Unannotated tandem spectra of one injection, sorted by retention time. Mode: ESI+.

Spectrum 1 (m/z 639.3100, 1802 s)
-----
331.1343(77)
387.1970(76)
394.0937(75)
395.0961(75)
433.1588(114)
526.1887(112)
527.1915(256)
582.2516(232)
583.2549(999)
639.3184(227)
-----

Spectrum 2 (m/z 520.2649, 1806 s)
-----
283.1915(70)
311.3284(331)
312.2726(71)
464.3290(97)
501.4053(141)
502.4282(413)
503.2899(999)
504.0375(66)
511.2198(104)
512.1095(222)
-----

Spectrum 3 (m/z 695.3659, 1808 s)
-----
233.2363(81)
291.3178(137)
311.2540(999)
312.3765(122)
474.0130(125)
561.3209(101)
610.3264(161)
677.6662(221)
683.9747(611)
686.7428(236)
-----

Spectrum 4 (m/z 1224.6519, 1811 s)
-----
474.4871(77)
588.3133(866)
601.4601(73)
659.4563(999)
944.7667(165)
1043.4985(65)
1046.7607(73)
1054.0225(92)
1170.6620(154)
1207.5049(128)
-----

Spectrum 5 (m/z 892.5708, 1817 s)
-----
133.0874(64)
256.2661(158)
283.2658(247)
284.2692(218)
285.2720(58)
393.0892(57)
525.1851(184)
581.2488(999)
637.3115(422)
892.5750(28)
-----

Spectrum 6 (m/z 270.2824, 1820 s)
-----
158.0993(999)
177.1843(29)
195.1221(27)
197.1781(72)
198.1891(41)
215.1668(526)
234.1680(34)
252.2027(120)
253.1827(34)
-----

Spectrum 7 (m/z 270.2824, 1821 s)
-----
158.1010(999)
177.2251(31)
178.0834(24)
195.2257(33)
196.1895(32)
197.1319(100)
215.1960(550)
216.1790(319)
252.2519(84)
-----

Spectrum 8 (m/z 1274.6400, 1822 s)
-----
469.1435(26)
470.1274(23)
525.2321(119)
526.3237(106)
581.3611(412)
582.3196(406)
637.3915(859)
638.3589(999)
639.1093(27)
668.4211(25)
-----

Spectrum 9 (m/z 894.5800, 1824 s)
-----
637.3710(254)
638.3396(867)
639.3376(999)
640.3756(23)
-----

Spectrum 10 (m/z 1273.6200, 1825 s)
-----
525.2448(141)
581.3266(452)
637.2892(999)
-----

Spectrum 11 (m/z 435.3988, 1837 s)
-----
109.0934(22)
154.1177(422)
171.1293(999)
400.4021(31)
418.4182(720)
-----

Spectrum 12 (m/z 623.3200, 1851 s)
-----
147.1185(51)
244.9996(39)
354.1944(50)
355.1978(31)
377.0960(32)
378.0989(35)
433.1585(147)
434.1617(275)
435.1642(138)
623.3237(999)
-----

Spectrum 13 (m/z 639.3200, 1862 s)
-----
526.2578(29)
527.2789(32)
581.5579(118)
582.3679(736)
583.2830(999)
583.9401(47)
-----

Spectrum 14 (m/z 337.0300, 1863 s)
-----
83.0553(603)
141.0510(482)
159.0528(311)
162.9955(999)
175.0020(392)
227.0620(173)
239.0455(410)
254.9869(297)
307.0379(199)
319.2894(155)
-----

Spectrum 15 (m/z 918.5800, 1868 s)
-----
282.2442(29)
283.2511(187)
581.2545(35)
582.3770(32)
599.9452(351)
637.3276(999)
638.3617(380)
639.3015(390)
-----

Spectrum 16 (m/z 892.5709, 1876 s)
-----
256.2667(173)
337.0326(25)
393.0938(62)
469.0983(35)
476.1753(21)
525.1864(183)
526.1756(33)
581.2496(999)
637.3124(406)
-----

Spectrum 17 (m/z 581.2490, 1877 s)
-----
147.1187(112)
239.0498(95)
295.1130(50)
337.0276(491)
393.0912(683)
394.0948(91)
469.1236(231)
525.1862(885)
526.1899(214)
581.2499(999)
-----

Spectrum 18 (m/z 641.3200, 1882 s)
-----
339.0312(51)
395.0966(108)
396.0983(117)
397.1003(62)
527.1903(63)
528.1941(213)
529.1969(275)
584.2574(344)
585.2601(999)
641.3248(159)
-----

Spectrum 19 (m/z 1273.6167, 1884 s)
-----
469.1962(25)
525.2757(134)
581.3063(438)
637.3500(999)
638.3163(24)
-----

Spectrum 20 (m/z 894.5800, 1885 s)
-----
582.3223(29)
583.3245(28)
637.2803(260)
638.3201(909)
639.3049(999)
640.2773(28)
-----

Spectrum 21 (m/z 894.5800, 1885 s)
-----
582.3899(51)
583.3604(26)
637.3378(288)
638.3260(928)
639.3215(999)
640.4844(32)
-----

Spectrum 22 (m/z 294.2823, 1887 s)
-----
182.2052(324)
193.2398(175)
196.2421(405)
198.2015(162)
210.2345(286)
245.2137(187)
259.2392(518)
263.2065(174)
265.2325(999)
277.2769(928)
-----

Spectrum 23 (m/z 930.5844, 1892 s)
-----
133.0873(202)
137.8596(52)
177.1147(74)
311.2979(999)
373.0955(56)
582.2542(50)
664.7338(51)
721.5823(55)
783.1234(53)
822.0176(60)
-----

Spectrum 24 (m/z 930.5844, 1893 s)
-----
221.1656(50)
311.2992(999)
312.3295(45)
355.2990(50)
443.4865(55)
637.4606(230)
649.1664(50)
659.3234(31)
693.0555(34)
922.0718(85)
-----

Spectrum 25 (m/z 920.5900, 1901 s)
-----
582.3570(30)
583.3724(33)
637.3656(280)
638.3820(929)
639.3683(999)
640.2579(26)
-----

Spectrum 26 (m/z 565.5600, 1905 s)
-----
265.2575(22)
267.2292(29)
282.2491(481)
283.2561(999)
284.2420(380)
509.2083(151)
-----

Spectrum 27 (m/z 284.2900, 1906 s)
-----
136.0637(25)
143.1797(23)
178.2022(22)
199.2558(21)
213.2563(23)
247.2365(47)
248.2751(113)
249.2651(547)
266.2766(231)
267.2917(999)
-----

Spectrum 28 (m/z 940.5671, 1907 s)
-----
311.3831(54)
577.2059(96)
622.0270(189)
622.9255(74)
659.4259(999)
826.4137(106)
879.7062(66)
914.3070(168)
-----

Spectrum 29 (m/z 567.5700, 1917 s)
-----
282.2891(290)
283.2866(555)
284.3510(738)
285.2955(474)
396.3459(262)
426.4891(209)
510.3715(318)
511.3037(735)
531.5582(279)
549.4951(999)
-----

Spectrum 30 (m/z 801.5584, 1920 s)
-----
203.0576(103)
219.1115(999)
560.2892(37)
728.4703(103)
783.6190(111)
784.5052(271)
-----

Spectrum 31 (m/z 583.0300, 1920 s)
-----
301.2555(999)
301.7574(335)
393.0902(26)
394.0955(32)
441.8923(45)
442.3953(28)
525.1828(23)
526.1892(136)
527.1923(57)
-----

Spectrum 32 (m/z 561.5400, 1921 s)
-----
280.3008(596)
378.8468(464)
411.8963(396)
432.7990(485)
434.0345(426)
505.6095(564)
517.7769(629)
526.5605(836)
543.8990(999)
544.6697(584)
-----

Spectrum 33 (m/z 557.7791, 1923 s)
-----
239.2540(97)
313.1502(112)
416.8730(180)
501.2954(177)
521.4449(112)
522.6897(165)
539.4977(212)
540.4961(999)
541.5858(118)
548.7191(148)
-----

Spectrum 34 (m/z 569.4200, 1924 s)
-----
288.2949(999)
361.8233(31)
428.0223(87)
428.9243(223)
441.9837(89)
497.5598(26)
513.3497(157)
534.4791(31)
551.5100(131)
552.4764(73)
-----

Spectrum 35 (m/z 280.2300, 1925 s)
-----
95.0865(113)
109.1024(106)
123.1182(78)
149.1337(81)
163.1497(66)
165.1656(77)
175.1495(63)
221.2286(94)
245.2289(650)
263.2396(999)
-----

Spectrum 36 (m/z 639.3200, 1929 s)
-----
394.0952(31)
395.0942(23)
433.1573(30)
526.1904(53)
527.1909(144)
582.2518(233)
583.2544(999)
639.3179(490)
-----

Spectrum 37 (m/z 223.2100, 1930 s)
-----
83.1169(31)
97.0883(71)
109.1301(93)
111.1365(52)
125.0050(32)
135.1318(107)
149.0833(100)
163.1705(51)
165.2002(39)
205.1906(999)
-----

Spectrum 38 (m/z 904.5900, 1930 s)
-----
283.2660(106)
393.0930(133)
525.1860(273)
535.2515(268)
581.2495(999)
637.3138(209)
788.2158(211)
813.2517(288)
831.2517(119)
844.2332(283)
-----

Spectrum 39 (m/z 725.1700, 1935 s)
-----
361.2539(82)
364.2708(375)
365.3294(131)
444.3333(176)
583.1340(274)
584.3907(999)
655.3585(201)
666.7328(100)
707.6522(244)
708.6754(73)
-----

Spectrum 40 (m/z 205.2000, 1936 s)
-----
93.0353(65)
95.0837(112)
107.1024(204)
121.1061(614)
123.1278(255)
135.1127(999)
137.0898(45)
149.0946(789)
163.1303(340)
177.1442(52)
-----

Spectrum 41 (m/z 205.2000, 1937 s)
-----
93.0612(67)
107.0906(262)
109.0995(299)
121.1177(704)
123.0877(315)
135.0668(999)
137.0918(45)
149.0939(879)
163.1508(364)
177.1065(79)
-----

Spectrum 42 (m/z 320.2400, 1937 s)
-----
158.8708(222)
217.9398(209)
218.8434(254)
233.0182(220)
237.7831(221)
264.0522(999)
318.2139(392)
-----

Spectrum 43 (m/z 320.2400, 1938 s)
-----
223.0871(78)
261.9273(70)
263.2679(209)
264.1292(999)
278.2657(91)
292.1824(87)
301.0579(67)
303.1629(189)
304.0617(121)
312.2118(84)
-----

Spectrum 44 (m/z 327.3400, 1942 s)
-----
123.1429(70)
175.0049(73)
239.1835(82)
251.0379(999)
271.3097(154)
282.3130(263)
283.2169(96)
309.1586(400)
310.2945(557)
318.2235(65)
-----

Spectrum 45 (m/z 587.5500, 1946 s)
-----
311.3128(215)
401.4234(200)
446.1035(633)
447.1475(787)
531.2920(196)
552.4103(248)
556.8545(318)
569.3319(999)
570.3691(532)
572.5576(342)
-----

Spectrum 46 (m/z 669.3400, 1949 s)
-----
181.0279(32)
245.0964(28)
283.1123(42)
313.1231(92)
339.1758(20)
369.1868(497)
557.2123(253)
613.2756(956)
669.3387(999)
-----

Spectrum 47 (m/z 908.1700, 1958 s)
-----
311.3050(186)
589.3309(224)
607.0311(308)
625.6896(216)
627.4656(999)
650.4171(154)
767.8512(175)
856.9883(204)
885.9897(210)
890.3517(216)
-----

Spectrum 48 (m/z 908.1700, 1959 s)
-----
402.3608(296)
431.1878(205)
589.7036(379)
626.7524(253)
627.5248(999)
638.5248(251)
796.6655(387)
856.3953(204)
883.9944(288)
889.8982(619)
-----

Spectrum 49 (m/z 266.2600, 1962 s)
-----
95.0567(76)
109.0668(85)
111.0947(80)
123.1550(53)
135.0117(66)
137.1281(58)
149.0548(73)
151.0885(66)
247.1898(435)
248.2041(999)
-----

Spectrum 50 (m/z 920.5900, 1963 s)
-----
581.3773(20)
582.3298(25)
583.3420(24)
637.3705(322)
638.3944(994)
639.3931(999)
640.3704(27)
-----

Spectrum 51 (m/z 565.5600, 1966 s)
-----
248.3116(35)
282.2809(514)
283.3079(999)
284.2592(588)
285.1597(20)
-----

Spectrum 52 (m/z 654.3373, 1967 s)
-----
120.1402(40)
247.2372(43)
282.2776(62)
289.2660(40)
371.1796(71)
372.1876(113)
373.1789(999)
397.0121(41)
581.2477(306)
637.3055(103)
-----

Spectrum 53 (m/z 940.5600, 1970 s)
-----
318.3730(300)
622.2856(455)
623.2164(496)
659.4598(752)
799.8533(892)
801.7078(347)
890.3973(999)
922.4789(568)
931.7640(340)
932.6385(280)
-----

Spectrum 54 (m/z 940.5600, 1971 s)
-----
610.5582(457)
622.3485(595)
630.4575(608)
632.4719(599)
659.4354(999)
684.3260(592)
719.6675(517)
819.5339(532)
851.4215(549)
923.0723(579)
-----

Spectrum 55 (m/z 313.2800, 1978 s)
-----
81.0873(187)
83.1097(198)
95.1059(271)
97.1157(143)
109.0856(235)
123.0920(186)
137.1484(149)
221.1611(103)
239.1961(752)
257.2231(999)
-----

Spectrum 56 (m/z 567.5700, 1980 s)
-----
118.9278(33)
157.0834(32)
181.0469(32)
250.9870(231)
253.3008(32)
325.6508(37)
336.7680(34)
350.0720(33)
387.2821(33)
457.1562(999)
-----

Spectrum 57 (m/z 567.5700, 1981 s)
-----
282.2961(68)
283.3144(163)
284.3445(131)
285.3457(121)
427.0150(47)
457.1673(999)
495.4738(32)
511.3174(123)
529.3029(31)
549.3983(118)
-----

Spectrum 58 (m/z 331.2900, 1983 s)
-----
94.8947(151)
98.9853(276)
108.0450(261)
175.0174(999)
191.1999(138)
203.7688(149)
225.2079(142)
246.1192(152)
294.7166(140)
-----

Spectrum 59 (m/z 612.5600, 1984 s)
-----
147.1185(171)
219.1763(259)
313.1230(548)
357.0703(228)
369.1864(642)
394.2032(131)
499.2451(244)
500.2478(999)
556.3113(360)
557.2131(544)
-----

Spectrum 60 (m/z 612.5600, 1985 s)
-----
357.2088(133)
369.2924(151)
394.2393(317)
471.1917(635)
471.9247(446)
555.4683(148)
556.3649(943)
557.2566(999)
594.5264(112)
595.4613(117)
-----

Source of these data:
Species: Mus musculus
MS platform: LTQ Orbitrap Velos
Preparation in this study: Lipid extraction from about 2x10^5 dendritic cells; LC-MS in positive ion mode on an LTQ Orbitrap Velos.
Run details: time: 12 h; treatment: West Nile virus wild type (WNV-NY); method: lipidomics, positive mode, LTQ Orbitrap Velos; material: dendritic cells
Study: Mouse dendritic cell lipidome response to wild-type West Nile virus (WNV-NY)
